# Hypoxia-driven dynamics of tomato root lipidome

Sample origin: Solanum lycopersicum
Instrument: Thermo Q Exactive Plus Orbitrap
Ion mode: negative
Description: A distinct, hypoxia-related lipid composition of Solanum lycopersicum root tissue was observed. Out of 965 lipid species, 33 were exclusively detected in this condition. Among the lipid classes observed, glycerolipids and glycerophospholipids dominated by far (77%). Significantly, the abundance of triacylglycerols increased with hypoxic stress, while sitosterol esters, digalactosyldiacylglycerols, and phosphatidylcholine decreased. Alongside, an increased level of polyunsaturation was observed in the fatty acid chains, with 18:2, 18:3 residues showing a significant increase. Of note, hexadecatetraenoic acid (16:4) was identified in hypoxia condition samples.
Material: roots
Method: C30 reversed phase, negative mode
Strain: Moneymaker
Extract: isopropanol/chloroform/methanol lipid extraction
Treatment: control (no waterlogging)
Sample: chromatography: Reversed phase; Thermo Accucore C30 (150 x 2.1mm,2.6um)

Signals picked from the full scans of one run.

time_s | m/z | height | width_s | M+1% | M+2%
1879 | 121.0282 | 3.1e5 | 860 | - | -
1879 | 513.4514 | 5.0e4 | 204 | - | -
1881 | 112.9806 | 2.8e5 | 36 | - | -
1884 | 176.9125 | 1.2e5 | 8 | - | -
1889 | 137.0345 | 6.8e4 | 218 | - | -
1890 | 353.2125 | 2.9e5 | 687 | - | -
1890 | 611.5616 | 9.3e4 | 275 | - | -
1890 | 158.8922 | 8.7e4 | 50 | - | -
1894 | 351.1969 | 5.6e4 | 74 | - | -
1895 | 112.9458 | 2.7e5 | 13 | - | -
1895 | 639.5925 | 7.1e4 | 171 | - | -
1898 | 212.8454 | 6.9e4 | 34 | - | -
1902 | 583.5302 | 1.1e5 | 551 | - | -
1902 | 112.0028 | 6.2e4 | 165 | - | -
1903 | 528.8749 | 5.8e4 | 147 | - | -
1905 | 112.9451 | 2.7e5 | 16 | - | -
1905 | 556.5016 | 6.5e4 | 165 | - | -
1908 | 165.0184 | 1.0e5 | 616 | - | -
1908 | 112.9720 | 7.1e4 | 23 | - | -
1910 | 158.8921 | 8.6e4 | 15 | - | -
1911 | 242.0823 | 8.6e4 | 382 | - | -
1911 | 112.9973 | 8.2e4 | 78 | - | -
1911 | 190.8553 | 4.9e4 | 44 | - | -
1916 | 158.8922 | 8.0e4 | 15 | - | -
1918 | 232.9865 | 1.9e5 | 567 | - | -
1918 | 294.1796 | 8.6e4 | 515 | - | -
1918 | 297.8694 | 6.0e4 | 142 | - | -
1919 | 112.9803 | 3.0e5 | 39 | - | -
1923 | 481.8841 | 5.7e4 | 167 | - | -
1926 | 499.4357 | 1.3e5 | 536 | - | -
1928 | 113.0594 | 5.0e4 | 797 | - | -
1929 | 176.9125 | 1.5e5 | 8 | - | -
1931 | 528.4701 | 7.3e4 | 235 | - | -
1932 | 112.9804 | 3.1e5 | 28 | - | -
1934 | 112.9727 | 6.9e4 | 34 | - | -
1934 | 115.0023 | 5.4e4 | 178 | - | -
1936 | 112.9458 | 2.9e5 | 15 | - | -
1937 | 158.8921 | 8.8e4 | 13 | - | -
1937 | 145.0397 | 6.1e4 | 261 | - | -
1939 | 555.4984 | 1.5e5 | 519 | - | -
1941 | 113.0237 | 3.2e5 | 11 | - | -
1944 | 158.8921 | 8.2e4 | 8 | - | -
1944 | 112.9974 | 7.7e4 | 28 | - | -
1945 | 459.8867 | 9.4e4 | 238 | - | -
1949 | 112.9804 | 3.1e5 | 36 | - | -
1949 | 527.8740 | 1.3e5 | 168 | - | -
1949 | 313.9715 | 6.2e4 | 165 | - | -
1950 | 207.1386 | 3.5e5 | 658 | - | -
1950 | 485.4200 | 5.7e4 | 275 | - | -
1958 | 369.1940 | 5.6e4 | 19 | - | -
1962 | 207.8363 | 1.8e5 | 444 | - | -
1963 | 172.9405 | 5.8e4 | 58 | - | -
1965 | 112.9805 | 3.2e5 | 34 | - | -
1965 | 112.9724 | 7.1e4 | 24 | - | -
1965 | 584.5329 | 5.1e4 | 293 | - | -
1970 | 407.1691 | 2.5e5 | 476 | - | -
1971 | 212.8452 | 6.7e4 | 23 | - | -
1973 | 113.0229 | 3.8e5 | 42 | - | -
1975 | 112.9805 | 3.2e5 | 26 | - | -
1975 | 158.8922 | 9.4e4 | 36 | - | -
1975 | 112.9976 | 7.7e4 | 10 | - | -
1978 | 527.4669 | 1.8e5 | 554 | - | -
1981 | 227.9816 | 1.8e5 | 614 | - | -
1983 | 176.9125 | 1.2e5 | 16 | - | -
1988 | 158.8921 | 7.4e4 | 6 | - | -
1989 | 113.0220 | 2.2e5 | 13 | - | -
1991 | 112.9801 | 3.4e5 | 37 | - | -
1996 | 112.9448 | 2.9e5 | 16 | - | -
1997 | 656.3390 | 6.2e4 | 191 | 47 | -
2001 | 176.9125 | 1.1e5 | 8 | - | -
2004 | 413.8968 | 1.4e5 | 446 | - | -
2004 | 158.8922 | 9.1e4 | 19 | - | -
2007 | 112.9976 | 8.8e4 | 36 | - | -
2007 | 112.9722 | 7.1e4 | 32 | - | -
2009 | 612.5639 | 5.3e4 | 29 | - | -
2010 | 112.9809 | 3.4e5 | 26 | - | -
2012 | 483.2117 | 1.7e5 | 447 | - | -
2014 | 112.9971 | 8.1e4 | 19 | - | -
2015 | 248.9737 | 5.3e4 | 83 | - | -
2020 | 212.8452 | 6.2e4 | 57 | - | -
2022 | 113.0230 | 3.7e5 | 44 | - | -
2022 | 158.8919 | 9.1e4 | 11 | - | -
2023 | 112.9869 | 4.9e5 | 8 | - | -
2023 | 112.9890 | 3.1e5 | 6 | - | -
2023 | 112.9905 | 1.4e5 | 26 | - | -
2028 | 112.9944 | 7.8e4 | 10 | - | -
2030 | 112.9918 | 7.1e4 | 89 | - | -
2031 | 112.9809 | 3.2e5 | 13 | - | -
2031 | 112.9445 | 2.6e5 | 13 | - | -
2031 | 112.9724 | 7.7e4 | 39 | - | -
2033 | 162.0187 | 1.5e5 | 868 | - | -
2033 | 112.9977 | 9.3e4 | 26 | - | -
2033 | 215.0094 | 8.9e4 | 318 | - | -
2035 | 112.9804 | 3.1e5 | 23 | - | -
2043 | 112.9801 | 3.2e5 | 26 | - | -
2044 | 658.3363 | 7.0e4 | 138 | - | -
2044 | 408.1725 | 6.1e4 | 264 | - | -
2048 | 113.0229 | 3.9e5 | 10 | - | -
2049 | 112.9975 | 7.2e4 | 7 | - | -
2051 | 195.0851 | 5.7e4 | 58 | - | -
2054 | 176.9125 | 1.3e5 | 6 | - | -
2056 | 112.9884 | 3.7e5 | 793 | - | -
2056 | 103.0387 | 2.5e5 | 433 | - | -
2056 | 112.9949 | 5.9e4 | 26 | - | -
2061 | 158.8922 | 1.2e5 | 55 | - | -
2065 | 112.9806 | 3.9e5 | 44 | - | -
2067 | 438.2095 | 2.9e5 | 454 | - | -
2067 | 145.0859 | 1.7e5 | 837 | - | -
2070 | 112.9458 | 3.1e5 | 28 | - | -
2070 | 112.9724 | 7.3e4 | 23 | - | -
2075 | 500.2019 | 9.4e4 | 517 | - | -
2077 | 113.0229 | 3.8e5 | 10 | - | -
2077 | 112.9444 | 2.6e5 | 16 | - | -
2077 | 127.0388 | 9.1e4 | 599 | - | -
2078 | 112.9975 | 8.8e4 | 23 | - | -
2078 | 484.2150 | 5.3e4 | 315 | - | -
2080 | 205.8392 | 1.9e5 | 422 | - | -
2082 | 112.9809 | 3.3e5 | 24 | - | -
2082 | 128.9584 | 2.1e5 | 384 | - | -
2083 | 119.0337 | 5.9e4 | 259 | - | -
2087 | 112.9458 | 2.9e5 | 19 | - | -
2087 | 158.8922 | 1.1e5 | 41 | - | -
2093 | 113.0224 | 2.9e5 | 16 | - | -
2101 | 112.9974 | 7.5e4 | 29 | - | -
2109 | 113.0233 | 3.9e5 | 44 | - | -
2111 | 209.8334 | 6.3e4 | 370 | - | -
2121 | 112.9803 | 3.8e5 | 68 | - | -
2121 | 112.9974 | 8.4e4 | 16 | - | -
2121 | 112.9714 | 6.7e4 | 13 | - | -
2122 | 485.2164 | 5.2e4 | 118 | - | -
2125 | 113.0235 | 3.8e5 | 13 | - | -
2129 | 158.8922 | 1.0e5 | 24 | - | -
2130 | 155.0340 | 5.4e4 | 109 | - | -
2132 | 112.9972 | 8.2e4 | 16 | - | -
2134 | 112.9805 | 3.6e5 | 24 | - | -
2134 | 113.0225 | 3.1e5 | 10 | - | -
2135 | 112.9449 | 3.1e5 | 36 | - | -
2135 | 112.9951 | 7.0e4 | 24 | - | -
2135 | 439.2124 | 5.0e4 | 355 | - | -
2138 | 248.9736 | 5.5e4 | 122 | - | -
2143 | 163.0027 | 7.0e4 | 136 | - | -
2147 | 113.0233 | 3.7e5 | 28 | - | -
2147 | 112.9804 | 3.4e5 | 26 | - | -
2148 | 112.9973 | 8.9e4 | 24 | - | -
2148 | 123.0075 | 5.1e4 | 99 | - | -
2150 | 354.2159 | 8.4e4 | 554 | - | -
2151 | 242.1762 | 5.3e4 | 15 | - | -
2153 | 158.8922 | 9.8e4 | 19 | - | -
2156 | 112.9809 | 3.4e5 | 19 | - | -
2158 | 112.9972 | 8.2e4 | 41 | - | -
2168 | 112.9803 | 3.4e5 | 49 | - | -
2168 | 112.9454 | 3.1e5 | 10 | - | -
2169 | 113.0244 | 1.7e5 | 11 | - | -
2174 | 112.9445 | 2.7e5 | 16 | - | -
2177 | 113.0230 | 3.8e5 | 15 | - | -
2179 | 598.1916 | 9.4e4 | 388 | - | -
2184 | 248.9737 | 5.6e4 | 71 | - | -
2187 | 225.8971 | 5.9e4 | 442 | - | -
2189 | 112.9805 | 3.1e5 | 28 | - | -
2189 | 112.9726 | 7.6e4 | 45 | - | -
2200 | 112.9803 | 3.5e5 | 36 | - | -
2202 | 112.9447 | 3.2e5 | 26 | - | -
2203 | 113.0230 | 3.6e5 | 31 | - | -
2210 | 112.9729 | 7.0e4 | 39 | - | -
2216 | 112.9973 | 7.4e4 | 44 | - | -
2220 | 473.1828 | 1.8e5 | 522 | - | -
2220 | 475.1799 | 5.9e4 | 89 | - | -
2221 | 553.2053 | 1.2e5 | 274 | - | -
2223 | 144.0655 | 1.7e5 | 792 | - | -
2224 | 112.9458 | 3.0e5 | 36 | - | -
2226 | 345.9094 | 7.4e4 | 274 | - | -
2228 | 102.9554 | 8.7e4 | 175 | - | -
2228 | 112.9953 | 7.0e4 | 10 | - | -
2229 | 497.2525 | 6.7e4 | 268 | 31 | -
2229 | 201.0763 | 5.6e4 | 152 | - | -
2231 | 112.9803 | 3.7e5 | 19 | - | -
2233 | 597.1892 | 2.2e5 | 383 | - | -
2233 | 112.9732 | 6.8e4 | 10 | - | -
2237 | 158.8921 | 1.1e5 | 10 | - | -
2237 | 111.0075 | 6.6e4 | 32 | - | -
2241 | 112.9803 | 3.6e5 | 31 | - | -
2241 | 112.9974 | 9.7e4 | 37 | - | -
2247 | 112.9445 | 2.6e5 | 21 | - | -
2247 | 223.0457 | 5.1e4 | 28 | - | -
2250 | 113.0238 | 3.4e5 | 16 | - | -
2252 | 158.8922 | 1.2e5 | 18 | - | -
2257 | 113.0229 | 3.9e5 | 10 | - | -
2267 | 384.9356 | 5.4e5 | 405 | 9 | -
2267 | 249.9639 | 5.3e5 | 414 | 20 | -
2267 | 368.9618 | 8.7e4 | 60 | - | -
2267 | 248.9737 | 8.4e4 | 29 | - | -
2267 | 190.9999 | 6.4e4 | 318 | - | -
2267 | 249.0873 | 5.4e4 | 86 | - | -
2270 | 158.8922 | 1.0e5 | 15 | - | -
2271 | 112.9469 | 9.6e4 | 28 | - | -
2273 | 113.0230 | 3.9e5 | 13 | - | -
2273 | 112.9977 | 8.5e4 | 18 | - | -
2280 | 112.9804 | 3.5e5 | 24 | - | -
2280 | 248.9470 | 6.1e4 | 310 | - | -
2281 | 113.0230 | 3.9e5 | 26 | - | -
2281 | 119.1065 | 1.4e5 | 733 | - | -
2283 | 138.0185 | 4.4e5 | 29 | - | -
2284 | 453.2263 | 7.3e4 | 284 | - | -
2286 | 112.9949 | 6.8e4 | 11 | - | -
2288 | 224.9990 | 5.5e4 | 130 | - | -
2294 | 248.9737 | 5.4e4 | 21 | - | -
2297 | 100.9448 | 7.2e4 | 70 | - | -
2299 | 112.9452 | 3.2e5 | 11 | - | -
2299 | 112.9976 | 7.9e4 | 31 | - | -
2299 | 320.0601 | 6.8e4 | 19 | - | -
2299 | 215.8682 | 5.0e4 | 34 | - | -
2301 | 112.9810 | 5.1e5 | 15 | - | -
2301 | 112.9806 | 3.6e5 | 29 | - | -
2301 | 128.9584 | 2.5e5 | 89 | - | -
2301 | 187.9412 | 1.5e5 | 31 | - | -
2302 | 249.9781 | 4.1e5 | 491 | - | -
2302 | 202.9392 | 2.9e5 | 237 | - | -
2302 | 306.9195 | 6.1e4 | 10 | - | -
2302 | 175.8880 | 6.0e4 | 37 | - | -
2304 | 230.9315 | 5.6e5 | 23 | - | -
2304 | 204.9399 | 4.3e5 | 299 | - | -
2304 | 238.9321 | 4.3e5 | 28 | - | -
2304 | 232.9298 | 3.7e5 | 13 | - | -
2304 | 113.0231 | 3.4e5 | 8 | - | -
2304 | 201.9403 | 3.4e5 | 148 | - | -
2304 | 264.9346 | 3.2e5 | 6 | - | -
2304 | 235.9309 | 2.9e5 | 13 | - | -
2304 | 198.9412 | 2.9e5 | 174 | - | -
2304 | 332.9222 | 2.1e5 | 5 | - | -
2304 | 158.8921 | 1.9e5 | 13 | - | -
2304 | 200.9396 | 1.7e5 | 235 | - | -
2304 | 206.9420 | 1.6e5 | 305 | - | -
2304 | 203.9404 | 1.5e5 | 315 | - | -
2304 | 127.0365 | 1.4e5 | 10 | - | -
2304 | 196.9464 | 1.3e5 | 6 | - | -
2304 | 520.9106 | 1.1e5 | 19 | - | -
2304 | 303.9137 | 1.1e5 | 8 | - | -
2304 | 157.0108 | 9.6e4 | 8 | - | -
2304 | 583.1365 | 8.2e4 | 6 | - | -
2304 | 178.8876 | 7.1e4 | 26 | - | -
2304 | 176.8869 | 6.3e4 | 22 | - | -
2306 | 100.9245 | 4.2e5 | 5 | - | -
2306 | 195.9916 | 3.3e5 | 6 | - | -
2306 | 260.9165 | 2.8e5 | 6 | - | -
2306 | 400.9096 | 1.5e5 | 5 | - | -
2306 | 328.9041 | 1.4e5 | 5 | - | -
2306 | 112.9463 | 1.2e5 | 14 | - | -
2306 | 164.9467 | 1.2e5 | 5 | - | -
2306 | 329.9018 | 1.0e5 | 6 | - | -
2306 | 134.9199 | 9.5e4 | 6 | - | -
2306 | 130.9565 | 9.5e4 | 8 | - | -
2306 | 142.9951 | 8.2e4 | 8 | - | -
2306 | 230.9865 | 7.4e4 | 8 | - | -
2306 | 172.8889 | 5.7e4 | 29 | - | -
2306 | 144.9146 | 5.5e4 | 37 | - | -
2307 | 157.9000 | 5.7e5 | 6 | - | -
2307 | 125.9277 | 5.4e5 | 6 | - | -
2307 | 176.9125 | 2.7e5 | 11 | - | -
2307 | 261.9143 | 2.2e5 | 16 | - | -
2307 | 115.9144 | 1.9e5 | 11 | - | -
2307 | 116.8854 | 1.7e5 | 10 | - | -
2307 | 226.9628 | 1.7e5 | 6 | - | -
2307 | 173.8950 | 1.5e5 | 10 | - | -
2307 | 294.9506 | 1.1e5 | 5 | - | -
2307 | 262.9119 | 1.0e5 | 14 | - | -
2307 | 159.9820 | 9.6e4 | 13 | - | -
2307 | 158.9230 | 7.0e4 | 8 | - | -
2307 | 115.9126 | 6.3e4 | 6 | - | -
2307 | 173.0297 | 5.7e4 | 10 | - | -
2309 | 312.8365 | 5.7e5 | 5 | 24 | -
2309 | 130.9278 | 5.2e5 | 67 | - | -
2309 | 146.9207 | 3.9e5 | 8 | - | -
2309 | 328.8103 | 2.9e5 | 6 | - | -
2309 | 280.8985 | 2.3e5 | 8 | - | -
2309 | 328.8313 | 2.1e5 | 5 | - | -
2309 | 116.9678 | 1.7e5 | 8 | - | -
2309 | 116.9229 | 1.4e5 | 21 | - | -
2309 | 326.8884 | 1.4e5 | 5 | - | -
2309 | 161.9176 | 1.3e5 | 11 | - | -
2309 | 116.9306 | 1.1e5 | 19 | - | -
2309 | 115.9406 | 1.0e5 | 26 | - | -
2309 | 351.9075 | 8.3e4 | 24 | - | -
2309 | 159.0393 | 7.4e4 | 26 | - | -
2309 | 101.9287 | 6.9e4 | 22 | - | -
2309 | 102.9365 | 6.5e4 | 21 | - | -
2310 | 187.8881 | 4.9e5 | 24 | - | -
2310 | 242.9058 | 4.8e5 | 13 | - | -
2310 | 160.8917 | 4.2e5 | 30 | - | -
2310 | 161.8931 | 2.7e5 | 21 | - | -
2310 | 117.9237 | 2.6e5 | 68 | - | -
2310 | 228.8536 | 2.5e5 | 24 | - | -
2310 | 116.9315 | 1.7e5 | 26 | - | -
2310 | 160.9901 | 1.3e5 | 21 | - | -
2310 | 144.9282 | 1.2e5 | 67 | - | -
2310 | 144.9797 | 1.1e5 | 46 | - | -
2310 | 201.8489 | 7.9e4 | 24 | - | -
2310 | 143.8979 | 7.6e4 | 24 | - | -
2310 | 159.8839 | 7.4e4 | 24 | - | -
2310 | 140.8988 | 6.9e4 | 16 | - | -
2310 | 287.8663 | 6.7e4 | 16 | - | -
2310 | 132.8723 | 6.0e4 | 71 | - | -
2310 | 284.8672 | 5.4e4 | 19 | - | -
2312 | 293.1762 | 5.5e5 | 6 | - | -
2312 | 162.8925 | 5.3e5 | 26 | - | -
2312 | 184.8890 | 4.8e5 | 18 | - | -
2312 | 256.9064 | 4.6e5 | 22 | - | -
2312 | 335.8563 | 4.4e5 | 14 | - | -
2312 | 156.8939 | 4.0e5 | 27 | - | -
2312 | 134.9206 | 3.8e5 | 40 | - | -
2312 | 159.8929 | 3.7e5 | 37 | - | -
2312 | 186.8873 | 3.5e5 | 19 | - | -
2312 | 192.8897 | 3.1e5 | 16 | - | -
2312 | 186.1129 | 2.7e5 | 1107 | - | -
2312 | 115.9151 | 2.5e5 | 18 | - | -
2312 | 164.8946 | 2.5e5 | 30 | - | -
2312 | 235.0848 | 2.2e5 | 18 | - | -
2312 | 115.8795 | 2.1e5 | 21 | - | -
2312 | 246.8238 | 2.1e5 | 13 | - | -
2312 | 116.9238 | 1.8e5 | 21 | - | -
2312 | 115.9607 | 1.7e5 | 13 | - | -
2312 | 116.8868 | 1.6e5 | 13 | - | -
2312 | 197.8560 | 1.5e5 | 27 | - | -
2312 | 313.2388 | 1.5e5 | 1048 | - | -
2312 | 144.9163 | 1.4e5 | 35 | - | -
2312 | 116.9688 | 1.3e5 | 19 | - | -
2312 | 243.8241 | 1.3e5 | 13 | - | -
2312 | 240.8250 | 1.3e5 | 13 | - | -
2312 | 244.8231 | 1.3e5 | 14 | - | -
2312 | 275.8958 | 1.3e5 | 16 | - | -
2312 | 144.8664 | 1.1e5 | 21 | - | -
2312 | 290.8659 | 1.0e5 | 14 | - | -
2312 | 245.8242 | 9.8e4 | 13 | - | -
2312 | 242.8233 | 9.7e4 | 11 | - | -
2312 | 150.8885 | 9.5e4 | 26 | - | -
2312 | 212.8491 | 9.2e4 | 27 | - | -
2312 | 371.8861 | 8.6e4 | 32 | - | -
2312 | 300.7844 | 8.2e4 | 22 | - | -
2312 | 151.0391 | 7.6e4 | 40 | - | -
2312 | 196.8783 | 7.3e4 | 26 | - | -
2312 | 158.9095 | 7.3e4 | 30 | - | -
2312 | 145.8981 | 7.1e4 | 11 | - | -
2312 | 248.8258 | 6.6e4 | 16 | - | -
2312 | 191.8831 | 6.4e4 | 22 | - | -
2312 | 100.8992 | 5.7e4 | 27 | - | -
2312 | 155.8860 | 5.5e4 | 27 | - | -
2312 | 327.2544 | 5.1e4 | 24 | - | -
2314 | 417.8761 | 4.6e5 | 24 | 39 | -
2314 | 189.8883 | 3.0e5 | 19 | - | -
2314 | 118.9351 | 2.8e5 | 18 | - | -
2314 | 202.8569 | 1.3e5 | 24 | - | -
2314 | 222.0306 | 9.7e4 | 16 | - | -
2314 | 243.9060 | 8.4e4 | 16 | - | -
2314 | 415.8817 | 7.7e4 | 8 | - | -
2314 | 206.8504 | 7.6e4 | 16 | - | -
2314 | 237.0803 | 6.9e4 | 19 | - | -
2314 | 209.8494 | 6.8e4 | 11 | - | -
2314 | 192.8819 | 6.8e4 | 16 | - | -
2314 | 229.8538 | 6.4e4 | 19 | - | -
2314 | 117.9316 | 6.3e4 | 11 | - | -
2314 | 158.8851 | 5.3e4 | 26 | - | -
2315 | 146.8975 | 1.0e5 | 21 | - | -
2315 | 194.8827 | 1.0e5 | 14 | - | -
2315 | 161.8847 | 8.6e4 | 26 | - | -
2315 | 193.0274 | 6.3e4 | 22 | - | -
2315 | 132.9274 | 5.8e4 | 34 | - | -
2317 | 260.8991 | 2.2e5 | 24 | - | -
2317 | 229.9370 | 6.6e4 | 43 | - | -
2317 | 295.0067 | 6.6e4 | 18 | - | -
2317 | 144.8967 | 6.5e4 | 30 | - | -
2317 | 307.9047 | 6.1e4 | 22 | - | -
2317 | 132.9716 | 6.1e4 | 29 | - | -
2317 | 100.9287 | 5.9e4 | 16 | - | -
2317 | 307.8811 | 5.5e4 | 26 | - | -
2317 | 196.8848 | 5.2e4 | 29 | - | -
2317 | 132.9150 | 4.9e4 | 35 | - | -
2318 | 147.9201 | 5.1e5 | 134 | - | -
2318 | 115.9594 | 1.8e5 | 29 | - | -
2318 | 214.8589 | 1.3e5 | 27 | - | -
2318 | 358.8264 | 1.0e5 | 17 | - | -
2318 | 301.9042 | 8.9e4 | 30 | - | -
2318 | 299.7766 | 8.4e4 | 26 | - | -
2318 | 234.8197 | 8.1e4 | 24 | - | -
2318 | 194.8777 | 7.4e4 | 18 | - | -
2318 | 390.8708 | 6.5e4 | 29 | - | -
2318 | 260.8438 | 6.2e4 | 19 | - | -
2320 | 362.8757 | 1.3e5 | 43 | - | -
2320 | 144.9272 | 9.7e4 | 40 | - | -
2322 | 217.8536 | 2.5e5 | 26 | - | -
2322 | 193.9311 | 9.0e4 | 16 | - | -
2322 | 210.8482 | 5.4e4 | 22 | - | -
2323 | 115.9154 | 1.9e5 | 35 | - | -
2323 | 245.8488 | 7.7e4 | 33 | - | -
2325 | 144.9174 | 1.1e5 | 16 | - | -
2326 | 199.8826 | 6.5e4 | 49 | - | -
2328 | 218.8528 | 4.9e4 | 22 | - | -
2329 | 115.8784 | 1.7e5 | 22 | - | -
2331 | 115.9153 | 1.6e5 | 41 | - | -
2333 | 144.8649 | 8.5e4 | 25 | - | -
2341 | 158.8922 | 1.2e5 | 22 | - | -
2342 | 203.8832 | 6.7e4 | 59 | - | -
